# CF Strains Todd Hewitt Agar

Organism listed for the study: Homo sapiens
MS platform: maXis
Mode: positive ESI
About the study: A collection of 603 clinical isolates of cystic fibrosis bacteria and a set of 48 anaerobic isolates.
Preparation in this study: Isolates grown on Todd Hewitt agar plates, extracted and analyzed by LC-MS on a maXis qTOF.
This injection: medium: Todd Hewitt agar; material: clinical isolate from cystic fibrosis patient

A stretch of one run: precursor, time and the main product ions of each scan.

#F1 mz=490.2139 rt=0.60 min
84.0819 : 73, 110.0718 : 80, 120.0777 : 162, 129.0672 : 175
141.1046 : 78, 148.0661 : 123, 159.0755 : 104, 169.0951 : 140
171.0785 : 75, 173.0533 : 130, 180.0603 : 72, 189.0868 : 403
199.0722 : 145, 203.1029 : 999, 204.1042 : 85, 217.0813 : 465
218.0860 : 161, 226.1565 : 75, 227.0701 : 118, 230.1131 : 129
235.1180 : 155, 274.1385 : 210, 277.1213 : 75, 277.1478 : 75
282.0775 : 75, 288.1162 : 108, 339.1671 : 85, 488.2773 : 92

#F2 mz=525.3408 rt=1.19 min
113.0787 : 153, 129.1026 : 190, 136.0396 : 133, 147.1194 : 126
155.0826 : 133, 157.0694 : 151, 162.0209 : 141, 167.1161 : 206
173.1340 : 130, 195.1529 : 171, 203.1053 : 130, 212.1190 : 137
215.1378 : 145, 216.0924 : 137, 226.1483 : 177, 244.1642 : 438
245.1483 : 133, 245.1722 : 139, 267.0757 : 261, 281.1167 : 128
295.1328 : 128, 305.0886 : 161, 324.0804 : 157, 341.2175 : 999
342.2227 : 281, 348.1452 : 133, 349.2105 : 163, 369.1922 : 128

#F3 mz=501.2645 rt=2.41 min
87.0571 : 280, 130.0936 : 178, 136.0767 : 178, 139.0892 : 205
155.0824 : 172, 157.1353 : 295, 158.1173 : 199, 158.1348 : 178
163.0421 : 178, 175.1038 : 190, 178.0889 : 184, 203.1023 : 999
205.0931 : 178, 236.1362 : 207, 241.0823 : 350, 242.0858 : 248
244.1258 : 199, 247.0740 : 187, 254.1465 : 242, 270.0746 : 205
271.0850 : 178, 278.1180 : 184, 283.0886 : 242, 299.1348 : 193
299.1682 : 225, 300.1139 : 257, 301.1116 : 187, 317.1440 : 187

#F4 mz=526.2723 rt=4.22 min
136.0730 : 231, 141.1080 : 153, 173.0971 : 161, 185.1272 : 181
213.1706 : 159, 215.1366 : 159, 217.1356 : 265, 225.2013 : 167
229.1541 : 999, 230.1571 : 287, 233.1216 : 157, 235.1413 : 185
245.1296 : 149, 245.1871 : 183, 284.1990 : 145, 286.1794 : 157
312.2197 : 149, 354.1495 : 181, 361.2403 : 151, 371.1605 : 366
383.2293 : 209, 399.2126 : 171, 400.2091 : 245, 413.1709 : 147
431.7197 : 149, 439.1978 : 161, 454.2531 : 159, 470.2417 : 147

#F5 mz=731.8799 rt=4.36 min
104.0537 : 146, 115.0852 : 213, 116.0725 : 151, 188.1083 : 276
215.1387 : 284, 229.1522 : 284, 230.1130 : 999, 231.1623 : 237
245.1142 : 233, 298.1836 : 187, 300.1924 : 222, 328.1622 : 155
328.2114 : 155, 344.2119 : 174, 345.1915 : 151, 360.1978 : 179
375.2558 : 198, 383.2311 : 183, 390.2048 : 183, 428.2099 : 179
511.2687 : 151, 513.7574 : 166, 567.8145 : 159, 606.7444 : 157
609.3428 : 278, 680.8091 : 155, 729.2938 : 226, 730.3713 : 239

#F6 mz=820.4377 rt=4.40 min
147.0761 : 110, 184.1108 : 113, 212.1015 : 126, 230.1069 : 163
233.1310 : 110, 244.1295 : 999, 245.1270 : 179, 246.1279 : 165
272.1631 : 105, 310.2070 : 98, 322.0972 : 111, 342.1951 : 113
365.2075 : 98, 367.2656 : 116, 421.2354 : 107, 436.2923 : 144
440.2542 : 134, 461.2288 : 116, 537.7868 : 107, 621.3774 : 121
633.3293 : 105, 646.2620 : 102, 656.3215 : 197, 672.4524 : 102
700.3301 : 533, 701.3307 : 160, 722.2368 : 102, 782.9668 : 103

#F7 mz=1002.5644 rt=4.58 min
108.9545 : 134, 136.0736 : 174, 141.8245 : 108, 217.1359 : 103
229.1545 : 110, 245.1312 : 112, 341.1881 : 141, 344.1788 : 101
358.1979 : 100, 380.1985 : 177, 383.2292 : 999, 384.2363 : 146
399.2090 : 107, 501.2134 : 119, 540.2696 : 107, 552.2894 : 113
618.2770 : 141, 620.3421 : 105, 627.3503 : 320, 628.3500 : 120
630.3448 : 115, 766.2246 : 136, 790.4191 : 139, 814.4378 : 107
888.9466 : 108, 890.6663 : 107, 1000.5641 : 146, 1002.5723 : 279

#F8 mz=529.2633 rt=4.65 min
91.0541 : 55, 193.0440 : 54, 217.1150 : 55, 227.1176 : 346
228.1154 : 90, 229.1191 : 61, 229.1546 : 315, 233.1630 : 63
245.1127 : 54, 249.1206 : 56, 255.1114 : 999, 256.1143 : 154
283.1071 : 506, 284.1083 : 80, 300.1588 : 53, 315.0346 : 53
337.2175 : 54, 346.2243 : 54, 380.1568 : 281, 382.0771 : 56
389.1819 : 56, 407.1100 : 58, 419.1180 : 53, 448.7049 : 59
456.2784 : 59, 463.1578 : 57, 474.2354 : 59, 519.7734 : 56

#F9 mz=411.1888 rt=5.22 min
82.0687 : 126, 102.1320 : 159, 112.9927 : 298, 118.9992 : 146
125.0197 : 154, 131.0006 : 882, 132.0052 : 284, 149.0114 : 392
153.0024 : 115, 159.0837 : 148, 169.1264 : 126, 177.0187 : 132
177.1404 : 150, 182.0958 : 115, 183.1462 : 132, 191.0217 : 999
197.0568 : 176, 207.1537 : 128, 209.0320 : 115, 210.1631 : 141
213.1245 : 183, 251.8717 : 117, 275.9805 : 154, 277.1370 : 128
279.1500 : 115, 292.9644 : 121, 301.1392 : 115, 302.1992 : 119

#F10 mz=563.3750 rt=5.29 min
131.0018 : 148, 172.9871 : 139, 183.1514 : 132, 205.1213 : 143
217.1129 : 137, 239.2098 : 146, 240.9655 : 121, 244.1234 : 132
262.0747 : 121, 305.0887 : 405, 306.0917 : 139, 310.1980 : 121
368.0958 : 128, 370.1964 : 121, 373.1052 : 110, 383.9538 : 137
384.1719 : 105, 390.9226 : 123, 401.2485 : 114, 403.0185 : 116
403.9529 : 112, 404.9203 : 155, 450.9200 : 114, 491.1696 : 134
515.9572 : 125, 530.1097 : 190, 561.2947 : 130, 563.3757 : 999

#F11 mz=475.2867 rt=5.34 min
110.0694 : 264, 141.0653 : 126, 149.0130 : 201, 157.1013 : 145
162.0710 : 119, 168.8599 : 138, 181.0910 : 129, 191.0208 : 131
204.1373 : 122, 214.9273 : 152, 229.9180 : 145, 231.1858 : 145
232.1268 : 175, 242.0869 : 185, 255.0647 : 140, 282.2124 : 147
304.9766 : 129, 311.9629 : 129, 316.9580 : 126, 324.9927 : 159
325.0751 : 136, 330.1304 : 222, 335.2138 : 122, 349.0052 : 126
372.6522 : 124, 428.1289 : 161, 429.2650 : 140, 475.2865 : 999

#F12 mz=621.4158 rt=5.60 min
115.0359 : 172, 117.1005 : 143, 120.0836 : 102, 130.9988 : 114
175.0352 : 149, 191.1217 : 124, 213.9842 : 95, 223.1622 : 153
224.9387 : 95, 226.2255 : 168, 254.9379 : 116, 260.1891 : 102
342.1945 : 124, 347.1992 : 104, 352.9270 : 104, 377.9284 : 100
398.4661 : 118, 402.2129 : 106, 433.9030 : 145, 439.0113 : 97
439.3988 : 135, 443.9526 : 124, 463.7631 : 122, 469.0006 : 145
486.9538 : 104, 488.1960 : 131, 522.1304 : 124, 621.4166 : 999

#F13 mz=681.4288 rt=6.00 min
116.0381 : 109, 149.0095 : 107, 165.0356 : 105, 182.9256 : 171
199.0542 : 116, 213.9640 : 105, 247.0739 : 103, 266.1521 : 111
268.0983 : 94, 287.0771 : 105, 306.9555 : 96, 345.0617 : 109
349.2360 : 103, 352.2079 : 999, 353.2071 : 435, 364.9829 : 94
366.2259 : 135, 372.3189 : 99, 398.0815 : 103, 414.2707 : 116
458.9767 : 133, 461.0020 : 99, 464.9671 : 107, 516.9833 : 96
519.0464 : 99, 602.1102 : 120, 622.8661 : 150, 679.4556 : 232

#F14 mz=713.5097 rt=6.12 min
117.0990 : 60, 120.0795 : 45, 144.9835 : 47, 166.9772 : 48
176.0706 : 40, 197.1183 : 56, 215.0240 : 56, 282.2796 : 415
283.2852 : 125, 296.3086 : 42, 297.2920 : 138, 298.2898 : 46
299.3066 : 999, 300.3102 : 265, 300.3519 : 55, 301.3125 : 140
333.9855 : 44, 352.1624 : 44, 366.9646 : 42, 425.2554 : 50
426.1906 : 52, 437.1919 : 246, 438.1943 : 46, 455.1988 : 42
497.0521 : 50, 512.0507 : 42, 547.2787 : 46, 619.2130 : 44

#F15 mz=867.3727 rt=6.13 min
153.0910 : 42, 245.1499 : 46, 437.1929 : 58, 446.4532 : 44
451.8120 : 43, 453.1674 : 999, 454.1718 : 268, 455.1701 : 159
456.1695 : 73, 526.3323 : 48, 599.2799 : 48

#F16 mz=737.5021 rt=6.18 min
74.0619 : 91, 169.0927 : 88, 181.0163 : 103, 223.0436 : 93
247.0896 : 103, 271.1274 : 88, 307.2791 : 88, 312.7573 : 106
320.1784 : 93, 323.3082 : 193, 325.3301 : 130, 330.0731 : 98
352.2404 : 111, 385.2469 : 106, 426.3626 : 98, 437.1959 : 775
438.2007 : 168, 450.9248 : 96, 453.2241 : 88, 521.9764 : 101
542.0173 : 113, 551.5231 : 91, 552.2470 : 88, 587.1027 : 108
699.0098 : 120, 701.5875 : 90, 720.9543 : 98, 737.4996 : 999

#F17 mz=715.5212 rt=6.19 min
119.0881 : 88, 131.1068 : 113, 134.0251 : 122, 135.0004 : 88
161.2043 : 98, 170.1957 : 109, 176.1311 : 130, 187.0380 : 87
194.1486 : 128, 201.0928 : 90, 226.9708 : 98, 233.1671 : 128
282.2833 : 213, 283.2870 : 98, 296.1441 : 117, 299.1141 : 92
299.3027 : 999, 300.3120 : 309, 301.3151 : 109, 341.1952 : 117
371.9162 : 85, 399.1293 : 119, 437.2022 : 117, 514.9238 : 98
550.9584 : 87, 578.5219 : 113, 587.0449 : 107, 690.8556 : 111

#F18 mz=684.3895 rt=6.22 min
71.9338 : 77, 132.9159 : 73, 151.0026 : 67, 172.0787 : 96
174.0873 : 83, 184.0811 : 68, 206.9622 : 76, 225.9300 : 71
230.0000 : 74, 239.0166 : 63, 254.0662 : 80, 257.8317 : 79
270.1862 : 999, 271.1868 : 421, 272.2014 : 774, 273.2014 : 281
279.9945 : 68, 297.9637 : 62, 311.1812 : 74, 322.3077 : 68
352.1289 : 74, 375.2402 : 64, 399.2529 : 65, 512.7933 : 62
530.6465 : 62, 567.0613 : 75, 568.3685 : 73, 680.4567 : 74

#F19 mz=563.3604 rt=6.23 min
273.2041 : 61, 292.1677 : 449, 293.1719 : 229, 294.1822 : 999
295.1861 : 228

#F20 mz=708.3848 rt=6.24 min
90.0557 : 174, 131.0034 : 128, 163.0039 : 140, 172.0316 : 124
209.0521 : 117, 230.0660 : 152, 233.0942 : 136, 239.0378 : 131
314.1228 : 147, 318.0955 : 152, 321.2909 : 124, 324.0727 : 121
363.0447 : 117, 371.0081 : 188, 437.1917 : 999, 437.2498 : 178
438.1992 : 790, 438.3128 : 117, 439.1967 : 174, 440.2245 : 131
511.0026 : 159, 554.9738 : 124, 558.5763 : 126, 571.9944 : 133
582.3628 : 124, 602.1100 : 119, 614.1253 : 140, 687.1819 : 178

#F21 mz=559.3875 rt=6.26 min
270.1855 : 332, 270.2924 : 45, 271.1905 : 83, 272.2011 : 999
273.2039 : 246, 285.1977 : 54, 288.1941 : 835, 289.1985 : 274
292.1673 : 207, 294.1819 : 75, 302.9490 : 41

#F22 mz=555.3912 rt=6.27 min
96.0299 : 91, 127.8336 : 77, 158.8227 : 84, 211.0484 : 76
237.7361 : 112, 241.7344 : 88, 268.0849 : 67, 269.0786 : 77
270.1856 : 734, 270.9994 : 83, 271.1860 : 191, 272.2001 : 999
273.2094 : 73, 275.0380 : 81, 284.1996 : 509, 285.1164 : 98
285.2043 : 116, 288.0796 : 74, 288.1957 : 757, 288.2351 : 216
291.2108 : 70, 295.2048 : 77, 297.1674 : 73, 314.9933 : 69
350.8869 : 83, 389.8109 : 73, 422.1977 : 81, 537.0020 : 95

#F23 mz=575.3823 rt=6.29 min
53.0524 : 100, 121.1555 : 73, 160.0677 : 75, 176.9919 : 72
195.0328 : 72, 204.1372 : 97, 247.1641 : 78, 272.1962 : 69
285.1968 : 69, 288.1954 : 999, 289.1382 : 65, 289.1982 : 282
289.2311 : 62, 289.2802 : 81, 290.2006 : 96, 291.0851 : 75
302.3022 : 90, 320.1867 : 65, 323.1352 : 76, 329.2315 : 69
334.0027 : 82, 360.0806 : 77, 361.8973 : 64, 365.2709 : 64
406.0529 : 76, 413.2630 : 106, 452.2419 : 67, 483.3233 : 77

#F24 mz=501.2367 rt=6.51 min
88.1175 : 87, 93.0687 : 81, 160.0579 : 92, 169.0926 : 83
225.1385 : 124, 249.1059 : 87, 256.0659 : 99, 282.0602 : 91
296.1303 : 95, 297.8638 : 92, 317.1479 : 388, 319.1422 : 99
326.1444 : 110, 335.1512 : 999, 336.1555 : 275, 337.1524 : 224
338.1505 : 99, 352.7781 : 86, 353.1645 : 608, 354.1706 : 183
401.6909 : 95, 409.1914 : 843, 409.2805 : 115, 410.1871 : 94
411.1729 : 86, 411.2040 : 161, 457.2628 : 108, 481.2373 : 94

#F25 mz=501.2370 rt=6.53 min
131.0021 : 186, 142.9060 : 137, 166.9436 : 154, 176.0598 : 167
186.9999 : 205, 194.0959 : 140, 221.9257 : 148, 229.0148 : 140
258.9945 : 207, 299.1483 : 145, 302.6830 : 140, 307.8442 : 226
317.1414 : 517, 317.1752 : 288, 335.1542 : 999, 336.1557 : 622
337.0657 : 148, 353.1661 : 342, 354.1656 : 275, 355.0666 : 145
370.0017 : 224, 399.1967 : 175, 408.1834 : 186, 409.1880 : 883
410.1841 : 259, 414.7320 : 154, 437.8335 : 140, 490.0515 : 156

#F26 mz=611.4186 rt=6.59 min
97.0633 : 97, 106.0481 : 110, 109.0872 : 112, 135.0325 : 106
146.0792 : 95, 179.9452 : 103, 224.9058 : 103, 229.1170 : 104
243.0530 : 126, 244.1234 : 115, 284.2143 : 130, 290.8785 : 95
296.1976 : 94, 298.2154 : 810, 299.2156 : 108, 300.2211 : 99
313.2296 : 185, 313.3542 : 103, 314.2109 : 999, 315.2182 : 164
320.1988 : 131, 334.1229 : 112, 336.1791 : 94, 409.0310 : 95
422.0345 : 92, 425.1440 : 117, 464.0883 : 108, 534.7427 : 103

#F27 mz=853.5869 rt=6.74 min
151.0073 : 106, 166.9874 : 152, 169.0126 : 104, 175.1317 : 217
176.1345 : 104, 278.9474 : 110, 325.3194 : 140, 381.1703 : 124
408.0430 : 108, 417.2338 : 100, 469.2550 : 99, 534.2791 : 100
547.6783 : 102, 552.5112 : 171, 577.5612 : 108, 578.0152 : 97
648.8716 : 99, 649.6415 : 104, 668.9816 : 99, 671.6425 : 104
675.0110 : 102, 744.1001 : 104, 762.0752 : 100, 763.0414 : 116
768.6032 : 97, 779.2046 : 102, 851.5956 : 104, 853.5831 : 999

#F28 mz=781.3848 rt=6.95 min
84.0779 : 160, 86.0950 : 158, 111.0413 : 121, 129.0494 : 144
129.8712 : 132, 131.0042 : 130, 132.1008 : 655, 133.9673 : 139
149.0712 : 142, 157.0564 : 135, 171.1356 : 235, 275.1187 : 137
317.1526 : 130, 409.1841 : 235, 420.1292 : 125, 427.1915 : 135
433.1727 : 135, 477.2417 : 181, 478.0932 : 123, 488.2509 : 153
537.2162 : 132, 538.2153 : 125, 540.2683 : 125, 561.2913 : 123
689.3397 : 999, 690.3432 : 274, 707.3606 : 125, 743.9903 : 130

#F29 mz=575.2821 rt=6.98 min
103.0582 : 149, 128.0474 : 176, 133.0648 : 174, 149.0108 : 100
153.1271 : 132, 169.1909 : 95, 177.9615 : 100, 286.1870 : 118
288.1997 : 174, 293.2093 : 113, 302.1472 : 137, 312.0791 : 108
338.1213 : 105, 349.3214 : 127, 370.3077 : 127, 375.2359 : 122
402.2689 : 140, 425.2181 : 98, 429.0389 : 103, 429.3148 : 100
455.3343 : 223, 481.2210 : 140, 481.4206 : 103, 482.2184 : 122
487.2260 : 147, 530.3116 : 115, 559.2578 : 105, 575.2836 : 999

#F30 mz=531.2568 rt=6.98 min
61.9489 : 124, 129.9961 : 104, 229.1436 : 84, 231.1437 : 110
259.1514 : 84, 260.1614 : 221, 261.1724 : 124, 272.9471 : 77
273.0522 : 111, 274.1768 : 90, 278.0247 : 101, 306.2002 : 84
314.2814 : 84, 327.9240 : 77, 337.1059 : 90, 375.2359 : 77
389.2975 : 86, 390.1530 : 74, 412.3105 : 169, 420.2439 : 90
437.0352 : 77, 437.1776 : 164, 443.1866 : 72, 451.3027 : 155
472.2828 : 97, 513.3465 : 90, 527.2261 : 79, 531.2566 : 999

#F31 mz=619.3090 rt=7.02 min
108.9357 : 105, 132.1002 : 72, 135.1171 : 86, 177.0054 : 78
197.1292 : 86, 204.0580 : 78, 300.2371 : 126, 316.2228 : 81
319.2220 : 202, 320.1974 : 213, 322.2132 : 213, 323.2207 : 100
323.2930 : 79, 324.2195 : 107, 332.1313 : 78, 337.0329 : 78
379.1701 : 79, 383.1521 : 89, 393.9435 : 73, 408.3361 : 73
452.2554 : 79, 470.0131 : 83, 475.1211 : 93, 499.3576 : 117
525.2365 : 86, 529.2933 : 78, 532.0068 : 88, 619.3098 : 999

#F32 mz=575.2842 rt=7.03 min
142.9345 : 82, 143.1199 : 102, 155.0105 : 73, 167.0223 : 97
187.1059 : 80, 239.1485 : 76, 254.1451 : 82, 262.1747 : 80
272.0283 : 76, 289.1894 : 112, 298.2173 : 77, 299.2175 : 73
300.2370 : 114, 303.9779 : 79, 309.0383 : 79, 316.2191 : 106
320.0948 : 106, 328.0464 : 79, 353.1028 : 93, 401.2568 : 79
447.3311 : 79, 455.3338 : 121, 481.2084 : 340, 495.3423 : 82
523.6763 : 80, 525.0237 : 90, 545.7770 : 77, 575.2795 : 999

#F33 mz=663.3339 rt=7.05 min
142.9344 : 97, 223.0077 : 100, 250.9225 : 109, 288.1960 : 88
300.2287 : 84, 316.2117 : 95, 347.2916 : 81, 348.2109 : 88
349.3136 : 88, 365.2978 : 84, 374.7697 : 82, 411.0154 : 100
433.2277 : 100, 477.1029 : 81, 482.2273 : 97, 483.3717 : 93
486.0678 : 111, 502.9497 : 98, 503.2752 : 98, 524.4721 : 109
531.2660 : 139, 562.4019 : 84, 564.5112 : 147, 607.3842 : 97
620.7635 : 140, 661.1761 : 119, 661.4535 : 225, 663.3344 : 999

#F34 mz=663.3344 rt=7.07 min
129.0524 : 93, 133.0806 : 73, 140.0094 : 82, 171.1771 : 100
177.1188 : 67, 198.9641 : 70, 217.9512 : 67, 221.9726 : 73
239.2372 : 75, 251.1649 : 67, 262.9215 : 74, 298.2099 : 71
314.0940 : 81, 345.1459 : 78, 361.2244 : 90, 366.2327 : 82
372.0113 : 69, 389.1869 : 78, 487.1549 : 73, 529.6790 : 81
543.3770 : 127, 557.1478 : 71, 574.9973 : 69, 575.2166 : 67
598.1204 : 117, 615.3070 : 93, 661.4481 : 373, 663.3332 : 999

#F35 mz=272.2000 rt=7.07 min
100.8959 : 120, 112.9895 : 144, 118.0704 : 102, 119.0314 : 117
124.0809 : 120, 130.0684 : 111, 130.9996 : 118, 132.0871 : 139
146.0573 : 272, 147.0684 : 272, 159.0675 : 315, 160.0706 : 228
161.0501 : 122, 172.0744 : 416, 173.0790 : 242, 173.1046 : 122
175.0631 : 999, 184.0754 : 200, 185.0853 : 122, 186.0527 : 117
186.0910 : 102, 188.0715 : 352, 189.0829 : 102, 198.1014 : 120
200.0704 : 113, 201.1122 : 115, 270.1784 : 177, 272.2029 : 531

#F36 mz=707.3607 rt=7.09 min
131.0226 : 54, 135.0789 : 54, 184.0728 : 57, 208.9630 : 69
239.2346 : 60, 350.3216 : 47, 356.1388 : 73, 395.8523 : 61
407.2844 : 47, 421.2357 : 55, 483.8751 : 69, 483.9120 : 48
488.2008 : 98, 501.1375 : 47, 503.2223 : 47, 504.5700 : 65
534.3342 : 48, 538.9255 : 48, 540.1491 : 54, 580.8815 : 64
587.4133 : 93, 593.5556 : 61, 598.2385 : 49, 605.4185 : 61
606.4221 : 55, 616.0384 : 69, 705.3680 : 63, 707.3591 : 999

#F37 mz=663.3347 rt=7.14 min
85.0302 : 130, 97.0281 : 99, 111.0477 : 104, 117.0962 : 99
129.0579 : 109, 134.9957 : 94, 135.1135 : 89, 149.0568 : 99
163.0851 : 87, 167.1466 : 112, 171.0615 : 105, 201.9704 : 90
223.2098 : 102, 239.1177 : 97, 251.0046 : 119, 293.1207 : 100
296.2055 : 97, 351.1367 : 155, 363.1886 : 89, 436.8856 : 89
448.8711 : 139, 470.1983 : 87, 491.7780 : 97, 494.2764 : 117
495.2580 : 109, 551.3408 : 115, 575.3129 : 95, 663.3354 : 999

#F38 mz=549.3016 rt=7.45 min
83.0387 : 60, 104.9945 : 60, 111.0436 : 54, 115.0829 : 73
149.0196 : 73, 175.0958 : 53, 187.1196 : 61, 209.0320 : 66
210.9102 : 53, 213.1478 : 67, 215.1346 : 57, 233.1125 : 92
242.2822 : 56, 247.2053 : 54, 248.2073 : 60, 255.8085 : 61
275.1267 : 79, 281.0830 : 70, 340.0800 : 70, 347.0736 : 56
379.1703 : 999, 380.0612 : 53, 380.1743 : 285, 406.9115 : 70
414.2304 : 58, 451.3894 : 67, 475.1905 : 64, 505.1374 : 71

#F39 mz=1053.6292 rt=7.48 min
132.1036 : 79, 186.0797 : 77, 263.9161 : 69, 280.8200 : 72
325.1584 : 67, 331.0385 : 91, 343.7340 : 65, 379.1656 : 157
391.6746 : 79, 403.7460 : 69, 449.3689 : 60, 485.2716 : 67
496.3566 : 61, 528.1994 : 71, 538.0910 : 60, 544.2869 : 98
549.2432 : 92, 549.2984 : 999, 550.2984 : 486, 551.2991 : 115
561.3028 : 60, 563.3465 : 64, 580.2499 : 68, 687.4485 : 85
725.7885 : 75, 733.7687 : 77, 740.4991 : 65, 1048.6929 : 72

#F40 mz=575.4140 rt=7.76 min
136.1184 : 160, 143.0415 : 111, 143.0892 : 118, 147.1145 : 93
176.0627 : 109, 220.1645 : 135, 240.1336 : 124, 243.1527 : 140
246.8680 : 109, 247.1180 : 111, 248.8209 : 115, 254.2468 : 158
302.1792 : 124, 330.9915 : 138, 351.2677 : 122, 356.1617 : 93
379.1690 : 262, 392.1548 : 131, 403.0992 : 100, 430.0655 : 122
473.1133 : 133, 517.3708 : 95, 527.4551 : 102, 546.3260 : 95
561.1547 : 102, 572.3091 : 98, 573.4177 : 113, 575.4108 : 999

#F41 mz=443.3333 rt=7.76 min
58.0157 : 103, 95.0954 : 151, 118.0513 : 136, 119.0839 : 95
123.1157 : 134, 131.0888 : 110, 142.9371 : 95, 176.0680 : 103
191.0204 : 101, 194.9418 : 93, 197.0849 : 114, 206.0196 : 127
212.1044 : 118, 222.8806 : 95, 264.1714 : 99, 271.1834 : 99
284.0842 : 121, 299.2967 : 110, 307.0082 : 99, 310.0600 : 99
335.1928 : 112, 340.3223 : 95, 341.1883 : 103, 356.3193 : 93
358.1266 : 118, 377.8093 : 95, 386.1860 : 125, 443.3352 : 999

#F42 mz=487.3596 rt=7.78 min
133.0856 : 71, 134.0161 : 102, 149.0207 : 66, 168.0064 : 87
175.0329 : 78, 185.0102 : 56, 243.2954 : 70, 256.2509 : 70
267.0516 : 97, 290.7640 : 83, 294.9688 : 63, 296.1992 : 75
300.1916 : 88, 311.1935 : 65, 330.2072 : 76, 343.2256 : 71
361.2710 : 75, 370.1859 : 82, 374.1667 : 76, 376.2499 : 65
395.1642 : 105, 399.1537 : 71, 427.2133 : 87, 435.1429 : 97
467.2339 : 63, 472.4348 : 78, 485.3418 : 75, 487.3593 : 999

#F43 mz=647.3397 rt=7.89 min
133.1015 : 104, 147.0781 : 126, 157.0442 : 131, 161.1311 : 144
169.0901 : 104, 180.8906 : 135, 233.1140 : 101, 238.9241 : 151
247.9871 : 144, 291.2043 : 110, 293.1888 : 104, 319.2452 : 142
321.1733 : 113, 321.2424 : 216, 322.2537 : 101, 329.2428 : 113
351.2411 : 207, 351.2896 : 115, 394.2513 : 106, 397.2331 : 124
425.2085 : 101, 435.2003 : 104, 530.3162 : 120, 571.3384 : 124
585.3265 : 106, 611.7530 : 106, 631.0941 : 122, 647.3391 : 999

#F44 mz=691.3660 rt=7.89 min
137.1337 : 139, 163.1486 : 240, 167.1467 : 118, 171.0578 : 139
176.0625 : 126, 177.1615 : 120, 181.1600 : 289, 185.1540 : 118
209.1440 : 113, 224.1404 : 137, 225.0759 : 148, 227.0965 : 122
239.2337 : 137, 248.1092 : 133, 293.1260 : 235, 301.1302 : 150
362.2724 : 118, 383.3389 : 167, 405.1807 : 193, 418.1152 : 126
437.1924 : 139, 546.2014 : 122, 554.5289 : 139, 565.1685 : 116
575.3199 : 218, 603.4473 : 139, 689.4479 : 272, 691.3702 : 999

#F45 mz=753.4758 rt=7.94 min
86.0989 : 96, 155.1814 : 92, 158.9633 : 105, 205.0760 : 90
213.0694 : 99, 242.1770 : 90, 243.1432 : 82, 244.0952 : 177
266.1490 : 95, 281.1364 : 85, 297.1711 : 95, 304.2693 : 90
313.1372 : 88, 361.2669 : 92, 397.2531 : 104, 423.1998 : 84
425.2150 : 999, 426.2194 : 290, 453.9948 : 105, 468.8892 : 90
470.2935 : 87, 472.0757 : 99, 472.2831 : 92, 572.9080 : 88
580.1345 : 123, 580.3117 : 101, 655.4942 : 90, 719.5088 : 90

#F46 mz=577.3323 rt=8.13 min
103.0420 : 47, 104.9934 : 149, 149.0168 : 51, 149.0350 : 47
211.1093 : 63, 233.1104 : 134, 236.9585 : 56, 252.1335 : 45
260.1123 : 54, 261.1494 : 46, 282.1504 : 56, 289.2029 : 56
299.3169 : 47, 321.2552 : 48, 330.7668 : 48, 378.4504 : 48
379.1120 : 45, 379.1700 : 999, 380.1748 : 202, 381.1736 : 100
407.2028 : 486, 407.2722 : 59, 408.2017 : 97, 409.2042 : 53
477.5116 : 62, 514.3243 : 57, 575.4091 : 104, 577.3331 : 216

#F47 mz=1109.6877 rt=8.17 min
175.0327 : 107, 238.1321 : 107, 311.2685 : 109, 365.2679 : 103
379.0387 : 78, 379.1791 : 88, 380.1812 : 76, 416.1747 : 103
454.9441 : 86, 458.1510 : 86, 483.7090 : 78, 487.2701 : 115
501.0663 : 105, 537.3945 : 84, 550.4996 : 88, 552.5274 : 80
555.3440 : 113, 560.4197 : 78, 573.3266 : 82, 577.3317 : 999
577.4323 : 155, 578.3340 : 204, 579.3351 : 214, 596.2175 : 86
780.2150 : 78, 798.3208 : 88, 867.5317 : 90, 909.5240 : 86

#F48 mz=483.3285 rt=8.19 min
59.0056 : 131, 80.9523 : 192, 140.0737 : 208, 151.0219 : 144
157.0740 : 157, 196.1257 : 144, 199.1720 : 157, 203.1219 : 125
207.0334 : 189, 211.1324 : 147, 214.8459 : 125, 221.2125 : 195
222.8803 : 150, 226.0492 : 202, 261.1232 : 199, 265.1249 : 186
267.9908 : 138, 281.0529 : 115, 291.0245 : 157, 296.1945 : 138
297.1798 : 208, 298.2138 : 205, 313.2531 : 144, 365.2753 : 128
373.1055 : 240, 427.9155 : 131, 444.2753 : 160, 483.3243 : 999

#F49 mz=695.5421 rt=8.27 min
175.0433 : 44, 218.1309 : 45, 233.9207 : 41, 281.8369 : 41
294.9072 : 47, 353.2660 : 209, 354.2750 : 50, 356.2704 : 41
365.2670 : 999, 366.2729 : 173, 376.2960 : 45, 456.3617 : 46
551.5126 : 73, 552.4974 : 63, 553.5048 : 41, 628.2065 : 51

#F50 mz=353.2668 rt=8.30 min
93.0324 : 204, 97.0634 : 182, 107.0517 : 179, 112.0114 : 269
120.0794 : 136, 121.1032 : 213, 124.9108 : 161, 136.0580 : 124
141.0372 : 158, 159.0671 : 374, 160.0696 : 319, 161.1362 : 161
169.0178 : 201, 170.0583 : 164, 172.0757 : 999, 172.1039 : 213
173.0866 : 411, 174.1055 : 182, 186.0919 : 334, 187.1012 : 216
209.1729 : 182, 214.1357 : 179, 228.1377 : 176, 229.1504 : 192
271.1930 : 213, 283.1967 : 124, 296.2023 : 186, 298.2209 : 142

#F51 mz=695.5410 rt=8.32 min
184.0863 : 116, 226.9499 : 110, 240.0964 : 88, 284.2649 : 98
292.1279 : 108, 298.2690 : 96, 299.1898 : 98, 299.2585 : 100
301.2875 : 118, 305.0430 : 122, 323.1109 : 88, 330.1671 : 88
331.9539 : 116, 333.2409 : 98, 353.2667 : 372, 354.2693 : 100
363.2911 : 138, 365.2640 : 999, 366.2675 : 174, 366.3134 : 116
367.2424 : 102, 411.0160 : 112, 495.1610 : 114, 523.4808 : 88
542.1932 : 90, 551.4991 : 164, 552.5077 : 90, 598.6957 : 96
